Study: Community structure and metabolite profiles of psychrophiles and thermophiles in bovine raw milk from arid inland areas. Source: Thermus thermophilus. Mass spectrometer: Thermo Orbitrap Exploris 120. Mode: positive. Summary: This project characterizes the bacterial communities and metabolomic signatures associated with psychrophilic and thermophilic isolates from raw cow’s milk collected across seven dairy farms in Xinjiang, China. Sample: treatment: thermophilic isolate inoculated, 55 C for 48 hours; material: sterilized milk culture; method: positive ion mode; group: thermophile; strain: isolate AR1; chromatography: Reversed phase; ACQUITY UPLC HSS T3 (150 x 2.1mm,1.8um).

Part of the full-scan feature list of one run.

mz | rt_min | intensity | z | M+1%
285.9090 | 0.65 | 1.7e5 | - | -
100.9671 | 0.65 | 1.5e5 | - | -
279.8951 | 0.65 | 1.5e5 | - | -
262.8929 | 0.65 | 8.0e4 | - | -
290.8877 | 0.65 | 7.1e4 | - | -
303.9214 | 0.65 | 6.1e4 | - | -
266.9384 | 0.65 | 5.9e4 | - | -
260.9247 | 0.65 | 5.1e4 | - | -
307.8900 | 0.65 | 2.0e5 | - | -
119.5280 | 0.65 | 1.4e5 | - | -
128.0194 | 0.65 | 1.2e5 | - | -
140.9859 | 0.65 | 9.8e4 | - | -
117.9799 | 0.65 | 8.7e4 | - | -
120.0268 | 0.65 | 8.1e4 | - | -
243.9224 | 0.65 | 7.9e4 | - | -
141.9937 | 0.65 | 7.3e4 | - | -
120.5256 | 0.65 | 5.7e4 | - | -
203.9942 | 0.65 | 4.8e4 | - | -
244.8827 | 0.65 | 4.1e4 | - | -
143.9811 | 0.65 | 3.9e4 | - | -
272.9421 | 0.65 | 3.8e4 | - | -
101.5088 | 0.66 | 3.4e5 | - | -
143.9970 | 0.66 | 2.1e5 | - | -
102.0339 | 0.66 | 2.0e5 | - | -
167.0130 | 0.66 | 1.8e5 | - | -
110.0088 | 0.66 | 1.0e5 | - | -
175.9547 | 0.66 | 8.3e4 | - | -
265.9037 | 0.66 | 5.2e4 | - | -
153.9369 | 0.66 | 4.1e4 | - | -
289.8896 | 0.66 | 4.0e4 | - | -
116.9913 | 0.66 | 1.5e5 | - | -
151.0354 | 0.66 | 1.4e5 | - | -
123.0405 | 0.66 | 1.3e5 | - | -
225.9118 | 0.66 | 6.6e4 | - | -
153.9487 | 0.66 | 4.3e4 | - | -
198.9283 | 0.67 | 2.1e5 | - | -
187.8982 | 0.67 | 9.3e4 | - | -
190.9794 | 0.67 | 7.6e4 | - | -
238.9533 | 0.67 | 6.4e4 | - | -
104.9829 | 0.67 | 6.1e4 | - | -
105.4835 | 0.67 | 5.7e4 | - | -
237.9548 | 0.67 | 4.8e4 | - | -
155.9375 | 0.67 | 4.1e4 | - | -
215.9371 | 0.67 | 3.9e4 | - | -
169.9318 | 0.67 | 2.9e5 | - | -
117.9916 | 0.67 | 2.2e5 | 1 | 16
170.9334 | 0.67 | 1.6e5 | - | -
167.9320 | 0.67 | 1.4e5 | - | -
106.9831 | 0.67 | 1.4e5 | - | -
149.9529 | 0.67 | 1.2e5 | - | -
127.4963 | 0.67 | 1.1e5 | - | -
240.9531 | 0.67 | 1.0e5 | - | -
126.4961 | 0.67 | 8.2e4 | - | -
167.9635 | 0.67 | 4.5e4 | - | -
191.8953 | 0.67 | 4.2e4 | - | -
192.9765 | 0.67 | 3.9e4 | - | -
197.9267 | 0.68 | 4.0e5 | - | -
171.9324 | 0.68 | 3.5e5 | - | -
116.9914 | 0.68 | 2.3e5 | - | -
196.9281 | 0.68 | 2.2e5 | - | -
116.4909 | 0.68 | 2.2e5 | - | -
201.9287 | 0.68 | 1.4e5 | - | -
168.9332 | 0.68 | 1.4e5 | - | -
188.8997 | 0.68 | 5.3e4 | - | -
150.0144 | 0.68 | 4.6e4 | - | -
191.9001 | 0.68 | 4.2e4 | - | -
117.4912 | 0.68 | 3.8e5 | - | -
195.9269 | 0.68 | 2.0e5 | - | -
119.4917 | 0.68 | 1.3e5 | - | -
189.8988 | 0.68 | 1.1e5 | - | -
105.9828 | 0.68 | 1.1e5 | - | -
173.9338 | 0.68 | 8.2e4 | - | -
151.9499 | 0.68 | 6.6e4 | - | -
145.0354 | 0.68 | 6.2e4 | - | -
126.9970 | 0.68 | 5.1e4 | - | -
106.4836 | 0.68 | 4.7e4 | - | -
158.9545 | 0.69 | 6.8e4 | - | -
186.8994 | 0.69 | 5.9e4 | - | -
125.4962 | 0.69 | 5.7e4 | - | -
324.2174 | 0.69 | 4.2e4 | - | -
114.9881 | 0.69 | 3.8e4 | - | -
122.0194 | 0.69 | 4.4e4 | - | -
245.2226 | 0.70 | 5.4e4 | - | -
374.1063 | 0.71 | 4.0e4 | - | -
146.1654 | 0.71 | 4.6e4 | - | -
355.8354 | 0.71 | 4.0e4 | - | -
489.8098 | 0.71 | 7.7e4 | - | -
251.9146 | 0.71 | 4.4e4 | - | -
152.9473 | 0.71 | 3.9e4 | - | -
225.9151 | 0.72 | 3.4e5 | - | -
372.8823 | 0.72 | 3.3e5 | 1 | 9
162.9072 | 0.72 | 2.4e5 | - | -
252.8767 | 0.72 | 1.6e5 | - | -
288.9222 | 0.72 | 1.6e5 | - | -
320.8644 | 0.72 | 1.5e5 | - | -
413.2668 | 0.72 | 1.2e5 | 1 | 27
246.1103 | 0.72 | 9.2e4 | - | -
421.8224 | 0.72 | 8.0e4 | - | -
424.8973 | 0.72 | 7.6e4 | - | -
277.9102 | 0.72 | 7.6e4 | - | -
